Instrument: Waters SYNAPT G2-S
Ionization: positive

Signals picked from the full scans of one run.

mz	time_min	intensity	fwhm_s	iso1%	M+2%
611.008	6.53	7.3e2	2	-	-
343.197	6.53	6.5e2	4	-	-
193.120	6.53	5.8e2	10	-	-
239.122	6.54	8.9e2	13	-	-
388.149	6.54	7.8e2	7	-	-
472.518	6.54	6.7e2	4	-	-
422.207	6.54	1.1e3	9	-	-
292.118	6.54	7.3e2	13	-	-
227.122	6.54	7.2e2	8	-	-
604.016	6.54	5.8e2	2	-	-
603.019	6.57	9.6e2	6	-	-
447.017	6.57	8.1e2	3	-	-
275.161	6.57	5.8e2	4	-	-
245.123	6.57	5.6e2	2	-	-
347.137	6.57	7.1e2	4	-	-
362.137	6.57	6.4e2	4	-	-
714.006	6.58	1.0e3	3	-	-
422.206	6.59	1.2e3	1	-	-
148.001	6.59	9.4e2	7	-	-
395.018	6.59	7.2e2	6	-	-
449.212	6.59	6.2e2	2	-	-
716.012	6.59	7.5e2	5	-	-
505.010	6.60	7.3e2	3	-	-
556.011	6.61	6.6e2	11	-	-
422.200	6.62	7.9e2	2	-	-
360.195	6.62	6.1e2	3	-	-
195.097	6.62	5.8e2	1	-	-
449.219	6.62	6.8e2	6	-	-
1193.993	6.62	6.2e2	2	-	-
256.081	6.62	5.8e2	2	-	-
221.012	6.63	8.3e2	2	-	-
165.009	6.63	7.5e2	5	-	-
387.166	6.63	6.7e2	4	-	-
710.019	6.63	6.2e2	2	-	-
608.011	6.63	5.8e2	4	-	-
245.048	6.63	6.2e2	18	-	-
395.016	6.63	7.8e2	1	-	-
148.003	6.64	7.9e2	2	-	-
447.239	6.64	7.7e2	10	-	-
238.625	6.64	1.0e3	6	-	-
241.155	6.64	5.6e2	6	-	-
270.689	6.64	6.6e2	3	-	-
366.185	6.64	5.7e2	7	-	-
268.161	6.68	6.7e2	5	-	-
445.020	6.70	6.1e2	5	-	-
662.011	6.72	9.3e2	6	-	-
611.011	6.72	6.2e2	1	-	-
716.007	6.72	8.9e2	2	-	-
362.138	6.72	5.9e2	2	-	-
239.122	6.73	9.6e2	6	-	-
444.219	6.73	5.8e2	4	-	-
472.520	6.74	6.4e2	6	-	-
449.231	6.76	5.7e2	2	-	-
239.126	6.77	9.0e2	2	-	-
717.009	6.77	8.0e2	3	-	-
500.018	6.77	7.7e2	7	-	-
148.002	6.77	1.1e3	3	-	-
245.126	6.77	1.0e3	1	-	-
445.019	6.77	6.6e2	1	-	-
603.020	6.77	1.0e3	18	-	-
193.120	6.77	5.8e2	3	-	-
195.099	6.79	7.8e2	4	-	-
664.007	6.79	6.2e2	5	-	-
270.689	6.80	8.0e2	2	-	-
228.166	6.80	7.6e2	3	-	-
388.151	6.80	7.6e2	2	-	-
223.128	6.80	5.6e2	2	-	-
125.099	6.80	9.8e2	1	-	-
1193.989	6.80	6.4e2	3	-	-
712.016	6.81	1.1e3	3	-	-
556.013	6.81	8.4e2	3	-	-
216.052	6.83	6.7e2	12	-	-
553.019	6.83	7.6e2	3	-	-
256.081	6.83	7.2e2	2	-	-
658.016	6.84	1.2e3	2	37	-
245.126	6.84	9.0e2	4	-	-
710.016	6.84	6.3e2	2	-	-
503.240	6.84	9.0e2	2	-	-
489.227	6.84	8.3e2	3	-	-
472.519	6.84	5.7e2	1	-	-
554.016	6.84	1.2e3	3	-	-
284.177	6.84	6.7e2	2	-	-
606.015	6.85	7.9e2	20	-	-
716.008	6.85	7.1e2	2	-	-
315.205	6.85	6.1e2	8	-	-
336.029	6.90	6.5e2	6	-	-
442.029	6.91	1.1e3	4	-	-
447.016	6.92	5.8e2	11	-	-
239.126	6.92	7.2e2	6	-	-
493.245	6.92	6.9e2	2	-	-
489.233	6.92	5.6e2	2	-	-
447.238	6.92	1.1e3	5	-	-
239.121	6.92	7.6e2	9	-	-
292.119	6.92	6.6e2	3	-	-
387.167	6.92	5.7e2	5	-	-
395.019	6.93	6.8e2	2	-	-
308.685	6.94	1.1e3	6	33	-
550.020	6.94	9.9e2	1	-	-
245.047	6.94	6.6e2	2	-	-
315.202	6.94	6.0e2	5	-	-
315.113	6.94	1.0e3	14	-	-
245.128	6.94	6.4e2	3	-	-
552.021	6.97	9.4e2	2	-	-
270.689	6.97	6.9e2	3	-	-
374.204	6.97	6.3e2	2	-	-
472.521	6.97	5.8e2	2	-	-
603.020	6.97	9.4e2	15	-	-
1195.995	6.97	7.4e2	3	-	-
714.015	6.99	1.2e3	3	-	-
198.630	7.00	7.4e2	5	-	-
513.270	7.02	6.1e2	3	-	-
716.010	7.02	5.9e2	4	-	-
710.009	7.02	5.9e2	3	-	-
268.661	7.02	6.5e2	11	-	-
1193.999	7.02	7.3e2	7	-	-
362.134	7.02	6.8e2	9	-	-
331.693	7.02	6.7e2	2	-	-
227.121	7.03	7.6e2	1	-	-
550.025	7.04	6.7e2	2	-	-
553.015	7.04	7.9e2	4	-	-
658.024	7.04	6.0e2	3	-	-
239.125	7.06	5.7e2	14	-	-
714.014	7.07	8.6e2	6	-	-
558.277	7.07	6.4e2	2	-	-
449.224	7.07	6.3e2	8	-	-
664.007	7.07	5.7e2	3	-	-
268.661	7.08	5.6e2	6	-	-
716.005	7.09	7.6e2	5	-	-
387.165	7.09	7.3e2	9	-	-
191.625	7.09	7.0e2	5	-	-
395.021	7.09	6.3e2	5	-	-
514.258	7.09	6.0e2	7	-	-
325.130	7.13	6.2e2	3	-	-
478.229	7.14	5.9e2	6	-	-
449.219	7.14	9.5e2	5	-	-
216.053	7.14	8.0e2	2	-	-
360.197	7.14	5.9e2	6	-	-
366.184	7.14	5.6e2	6	-	-
554.015	7.14	1.3e3	16	-	-
658.016	7.14	1.1e3	9	-	-
529.264	7.14	6.7e2	2	-	-
274.660	7.15	1.2e3	12	-	-
410.234	7.15	8.3e2	2	-	-
198.632	7.15	7.9e2	2	-	-
444.222	7.15	7.3e2	4	-	-
306.114	7.15	6.2e2	12	-	-
422.200	7.15	6.0e2	3	-	-
709.022	7.15	6.0e2	1	-	-
447.018	7.15	5.9e2	3	-	-
309.188	7.17	6.2e2	3	-	-
362.137	7.17	6.8e2	4	-	-
125.098	7.18	6.7e2	5	-	-
239.122	7.18	6.6e2	2	-	-
504.247	7.18	6.5e2	9	-	-
326.193	7.18	7.3e2	2	-	-
493.240	7.18	6.3e2	2	-	-
205.648	7.18	6.1e2	3	-	-
445.021	7.19	8.4e2	12	-	-
710.016	7.19	6.1e2	19	-	-
472.519	7.19	5.6e2	1	-	-
603.024	7.20	8.5e2	2	-	-
360.197	7.23	5.8e2	4	-	-
444.218	7.23	8.0e2	10	-	-
717.007	7.23	1.0e3	5	-	-
325.131	7.24	8.2e2	4	-	-
148.001	7.24	8.1e2	4	-	-
306.115	7.26	6.0e2	2	-	-
449.227	7.26	6.6e2	3	-	-
464.214	7.26	6.6e2	2	-	-
340.022	7.26	1.0e3	6	-	-
656.020	7.26	7.6e2	2	-	-
324.182	7.26	6.1e2	3	-	-
360.170	7.26	5.9e2	6	-	-
241.156	7.26	5.6e2	3	-	-
432.220	7.27	6.0e2	10	-	-
556.010	7.27	5.9e2	5	-	-
465.224	7.28	8.9e2	2	-	-
472.519	7.28	6.7e2	3	-	-
503.256	7.28	6.4e2	1	-	-
553.018	7.28	6.0e2	2	-	-
432.172	7.29	8.2e2	3	-	-
442.026	7.29	1.3e3	20	-	-
238.625	7.29	9.0e2	5	-	-
239.123	7.29	6.9e2	5	-	-
464.210	7.30	7.7e2	1	-	-
309.186	7.30	5.7e2	2	-	-
221.014	7.31	9.0e2	12	-	-
308.685	7.36	9.8e2	4	-	-
1193.999	7.36	6.4e2	5	-	-
603.020	7.37	1.1e3	22	-	-
334.124	7.37	5.8e2	2	-	-
550.019	7.37	9.5e2	2	-	-
609.015	7.37	1.0e3	4	-	-
336.028	7.37	9.9e2	1	-	-
245.126	7.37	9.9e2	4	34	-
315.204	7.37	6.9e2	7	-	-
716.003	7.37	5.9e2	2	-	-
148.003	7.38	6.9e2	2	-	-
1196.001	7.38	6.3e2	9	-	-
503.242	7.39	7.6e2	6	-	-
